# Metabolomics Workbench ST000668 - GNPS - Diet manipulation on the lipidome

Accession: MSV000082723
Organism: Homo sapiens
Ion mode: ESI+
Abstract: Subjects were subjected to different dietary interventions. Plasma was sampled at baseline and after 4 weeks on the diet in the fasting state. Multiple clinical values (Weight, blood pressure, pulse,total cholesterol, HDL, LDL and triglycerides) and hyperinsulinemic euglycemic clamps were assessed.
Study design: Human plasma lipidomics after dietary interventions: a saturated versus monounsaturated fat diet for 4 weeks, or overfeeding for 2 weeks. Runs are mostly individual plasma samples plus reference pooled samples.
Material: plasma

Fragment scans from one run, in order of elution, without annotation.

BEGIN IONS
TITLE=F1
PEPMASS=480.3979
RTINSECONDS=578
149.0215 100
365.3166 68
88.1140 55
391.2873 54
436.3448 40
167.0357 34
89.1156 23
480.3923 20
149.0384 15
436.3246 12
END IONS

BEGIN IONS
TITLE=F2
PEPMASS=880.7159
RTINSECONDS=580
845.6602 100
880.7138 60
795.6468 43
845.7361 19
834.7159 15
184.0719 11
834.5909 10
790.6909 9
523.4703 7
805.6934 7
END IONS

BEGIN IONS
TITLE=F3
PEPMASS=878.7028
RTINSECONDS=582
871.6774 100
866.7196 43
878.6979 38
874.6876 33
184.0732 7
821.6584 6
849.6920 5
571.4702 5
787.6061 4
860.7449 3
END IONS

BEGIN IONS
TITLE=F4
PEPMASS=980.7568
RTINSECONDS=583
921.6989 100
916.7332 62
963.7281 34
980.7520 19
871.6761 11
878.7003 8
597.4848 5
866.7177 5
881.7574 4
595.4705 3
END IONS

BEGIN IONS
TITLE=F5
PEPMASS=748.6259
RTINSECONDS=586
369.3523 100
367.3339 18
147.1190 15
671.5767 14
303.2250 10
161.1291 9
303.2355 7
175.1510 6
88.1151 5
123.1146 5
END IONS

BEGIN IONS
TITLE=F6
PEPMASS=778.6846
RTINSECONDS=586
778.6868 100
369.3510 25
743.6175 17
748.6256 16
481.4225 15
561.4839 8
505.4236 8
519.4366 8
522.5231 7
761.6301 6
END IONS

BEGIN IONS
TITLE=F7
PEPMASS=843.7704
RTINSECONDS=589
548.4747 100
826.6982 99
546.4587 96
598.4903 73
547.4704 53
545.4553 52
810.5971 48
572.4747 38
600.5045 33
804.7051 32
END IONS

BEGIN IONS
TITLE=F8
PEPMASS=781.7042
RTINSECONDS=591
766.6906 100
771.6469 100
493.4230 41
521.4565 27
467.4098 23
577.5193 21
549.4879 21
495.4395 16
781.6974 10
523.4703 8
END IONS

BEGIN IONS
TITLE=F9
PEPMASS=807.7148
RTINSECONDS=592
547.4706 100
792.7053 95
521.4551 79
575.5014 76
495.4393 75
519.4391 60
493.4231 59
549.4858 31
807.7159 14
603.5345 8
END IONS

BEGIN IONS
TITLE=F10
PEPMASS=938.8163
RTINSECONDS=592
601.5176 100
912.7665 89
938.8077 80
597.4866 29
603.5321 24
599.5030 22
88.1128 16
895.7375 16
877.7238 11
894.7520 10
END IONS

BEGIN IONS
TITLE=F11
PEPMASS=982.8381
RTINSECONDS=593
938.8009 100
912.7687 64
953.7957 57
601.5207 53
982.8409 30
627.5325 15
597.4863 14
599.5016 12
895.7356 12
603.5314 10
END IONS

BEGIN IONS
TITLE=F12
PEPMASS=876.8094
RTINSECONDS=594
862.7728 100
575.5014 31
833.7324 13
577.5173 11
862.6810 9
102.1278 8
549.4866 8
551.5006 6
603.5320 5
END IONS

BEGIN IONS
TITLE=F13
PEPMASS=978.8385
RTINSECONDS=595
964.8295 100
935.7797 49
978.8454 25
922.7825 22
899.7103 10
102.1278 5
END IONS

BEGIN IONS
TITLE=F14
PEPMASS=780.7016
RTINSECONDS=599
780.6998 100
521.4540 24
481.4219 22
535.4706 21
563.4958 16
509.4539 14
507.4394 13
537.4888 13
549.4868 9
495.4377 9
END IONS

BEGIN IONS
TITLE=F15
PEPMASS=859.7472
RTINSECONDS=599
849.6922 100
856.7336 79
859.7465 50
599.5013 12
559.4705 11
561.4852 11
597.4853 8
839.7072 8
59.0629 5
601.5127 4
END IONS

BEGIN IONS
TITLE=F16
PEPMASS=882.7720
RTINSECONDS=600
880.7163 100
197.0806 43
863.6854 37
865.7105 32
587.5027 18
585.4864 17
849.6895 17
597.4861 14
859.7455 14
856.7301 13
END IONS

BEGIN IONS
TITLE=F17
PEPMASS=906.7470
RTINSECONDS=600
902.7235 100
888.7607 85
577.5165 82
906.7478 55
902.8101 18
882.7409 16
871.7336 15
601.5167 8
575.5021 6
561.4852 5
END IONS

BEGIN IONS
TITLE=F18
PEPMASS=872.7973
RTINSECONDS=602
575.4938 100
855.7327 80
574.4898 76
601.5096 56
573.4839 50
599.4979 47
600.5063 44
577.5088 31
576.5054 29
598.4906 19
END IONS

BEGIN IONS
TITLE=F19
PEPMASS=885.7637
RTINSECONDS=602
885.7631 100
872.7599 36
575.4941 35
574.4896 30
601.5092 22
600.5047 17
855.7336 16
599.4960 14
573.4837 14
577.5090 12
END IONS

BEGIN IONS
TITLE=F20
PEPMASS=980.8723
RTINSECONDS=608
966.8423 100
940.8238 17
954.8416 15
102.1282 9
937.7973 4
963.7200 3
END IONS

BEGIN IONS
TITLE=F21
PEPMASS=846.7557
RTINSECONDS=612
573.4825 100
575.4979 91
549.4827 86
547.4672 78
601.5144 77
846.7466 73
829.7229 41
551.5041 10
263.2364 10
577.5140 9
END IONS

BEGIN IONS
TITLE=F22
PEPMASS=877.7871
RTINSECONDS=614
575.4992 100
599.4993 60
573.4844 22
601.5146 20
577.5131 10
855.7379 6
597.4838 6
874.8989 5
621.4820 4
263.2354 3
END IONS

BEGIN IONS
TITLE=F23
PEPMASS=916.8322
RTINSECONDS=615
916.8246 100
913.7932 90
88.1130 19
877.7213 15
605.5472 13
887.7751 7
603.5306 4
899.7662 3
END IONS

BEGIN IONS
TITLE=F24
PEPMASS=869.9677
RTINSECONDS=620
834.7528 100
561.4857 32
575.5008 29
537.4870 27
535.4713 15
563.5034 13
549.4854 8
577.5172 7
589.5161 6
547.4717 4
END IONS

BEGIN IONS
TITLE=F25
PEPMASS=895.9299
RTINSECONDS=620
834.7524 100
869.7065 27
575.5007 27
561.4864 24
537.4860 16
869.7535 16
535.4709 11
577.5181 9
869.8295 9
563.5059 8
END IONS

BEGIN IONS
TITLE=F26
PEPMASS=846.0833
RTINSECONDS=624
549.4878 100
822.7543 78
523.4713 59
577.5193 52
551.5026 25
END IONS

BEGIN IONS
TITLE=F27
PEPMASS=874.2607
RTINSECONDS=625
575.4990 100
601.5148 83
577.5145 72
857.7558 35
603.5291 30
263.2366 8
871.9830 6
839.7469 6
577.0685 5
576.5056 5
END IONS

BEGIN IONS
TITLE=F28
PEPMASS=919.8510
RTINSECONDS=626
614.8958 100
919.8511 53
615.8988 46
613.8918 43
575.5023 15
601.5178 15
577.5176 14
892.8264 11
88.1131 10
END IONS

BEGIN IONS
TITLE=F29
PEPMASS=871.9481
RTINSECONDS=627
575.5001 100
369.3503 42
161.1311 7
147.1160 6
599.5060 5
263.2356 4
163.1483 4
369.3231 4
135.1184 3
175.1464 3
END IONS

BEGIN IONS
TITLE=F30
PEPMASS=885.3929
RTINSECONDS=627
575.5017 100
369.3512 47
872.7603 14
161.1329 4
871.6902 4
599.5060 4
600.5030 4
577.5252 4
573.4844 4
184.0745 3
END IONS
